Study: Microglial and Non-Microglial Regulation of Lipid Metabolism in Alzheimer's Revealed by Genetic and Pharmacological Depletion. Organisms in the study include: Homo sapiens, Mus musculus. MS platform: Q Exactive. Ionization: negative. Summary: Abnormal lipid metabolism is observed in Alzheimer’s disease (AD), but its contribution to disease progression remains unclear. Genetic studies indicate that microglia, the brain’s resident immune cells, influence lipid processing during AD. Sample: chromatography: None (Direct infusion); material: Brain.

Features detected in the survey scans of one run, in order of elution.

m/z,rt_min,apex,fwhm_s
586.125,0.09,5.5e2,3
586.132,0.09,4.9e2,5
586.113,0.09,4.1e2,5
586.093,0.10,4.0e2,5
586.104,0.11,4.4e2,3
586.070,0.14,2.9e2,14
586.065,0.15,3.8e2,4
586.599,0.16,1.6e2,5
586.048,0.19,4.0e2,5
586.057,0.19,3.8e2,4
586.037,0.19,3.6e2,8
585.492,0.22,1.8e2,5
586.530,0.23,1.7e2,4
586.647,0.23,1.4e2,4
586.015,0.24,3.7e2,15
585.996,0.27,4.0e2,9
586.096,0.29,2.0e2,6
585.957,0.30,3.0e2,3
585.975,0.31,4.2e2,9
586.003,0.31,4.1e2,7
585.985,0.31,3.8e2,8
586.551,0.35,1.8e2,2
586.486,0.36,1.8e2,6
585.459,0.36,1.8e2,6
586.505,0.36,1.5e2,3
585.965,0.39,3.9e2,11
586.568,0.39,1.3e2,5
586.048,0.40,3.5e2,8
585.485,0.41,1.8e2,4
823.558,0.50,5.8e4,6
606.885,0.50,5.7e4,8
600.069,0.51,6.0e4,14
814.911,0.51,5.6e4,12
597.130,0.52,5.6e4,5
815.550,0.52,5.2e4,4
861.592,0.53,5.8e4,5
632.093,0.54,5.5e4,10
538.956,0.54,5.2e4,5
936.914,0.55,5.2e4,5
664.991,0.56,5.8e4,5
540.478,0.57,6.0e4,18
786.942,0.57,6.0e4,7
577.448,0.59,6.0e4,8
812.974,0.59,5.4e4,6
780.468,0.59,4.8e4,4
782.524,0.60,5.3e4,8
597.130,0.60,4.8e4,3
868.976,0.61,6.0e4,4
876.583,0.61,5.3e4,4
788.041,0.61,4.8e4,6
721.141,0.64,5.6e4,5
823.523,0.65,4.8e4,7
629.543,0.67,5.5e4,7
817.574,0.67,4.6e4,4
863.560,0.68,4.8e4,3
761.512,0.69,6.0e4,8
658.963,0.69,5.7e4,6
779.013,0.69,5.5e4,6
843.527,0.69,4.4e4,8
733.132,0.71,5.4e4,12
724.053,0.71,5.9e4,8
800.476,0.71,5.9e4,8
618.078,0.71,5.6e4,5
716.028,0.71,5.4e4,3
858.954,0.76,4.4e4,9
736.946,0.78,5.0e4,4
577.448,0.78,4.8e4,6
690.926,0.78,4.5e4,13
780.469,0.78,4.5e4,4
509.373,0.79,5.6e4,3
774.026,0.79,5.6e4,10
620.942,0.79,5.3e4,2
820.619,0.79,5.3e4,5
719.962,0.79,5.3e4,4
829.085,0.79,5.0e4,5
706.105,0.79,4.2e4,5
806.565,0.81,5.0e4,4
817.575,0.81,4.5e4,3
588.500,0.85,5.5e4,6
842.622,0.85,5.3e4,6
617.014,0.85,5.0e4,7
735.068,0.85,4.6e4,4
737.485,0.85,4.2e4,4
858.618,0.86,5.0e4,5
577.123,0.86,4.3e4,6
608.989,0.87,4.9e4,12
814.910,0.87,4.9e4,7
726.982,0.87,4.0e4,8
806.565,0.88,6.0e4,5
717.522,0.88,5.9e4,5
756.587,0.88,5.6e4,6
658.963,0.88,5.6e4,16
563.107,0.88,5.4e4,6
853.024,0.88,5.2e4,5
788.042,0.88,5.2e4,16
687.997,0.88,5.2e4,3
729.982,0.88,5.0e4,10
868.976,0.88,4.9e4,7
833.018,0.88,4.9e4,7
721.141,0.88,4.8e4,9
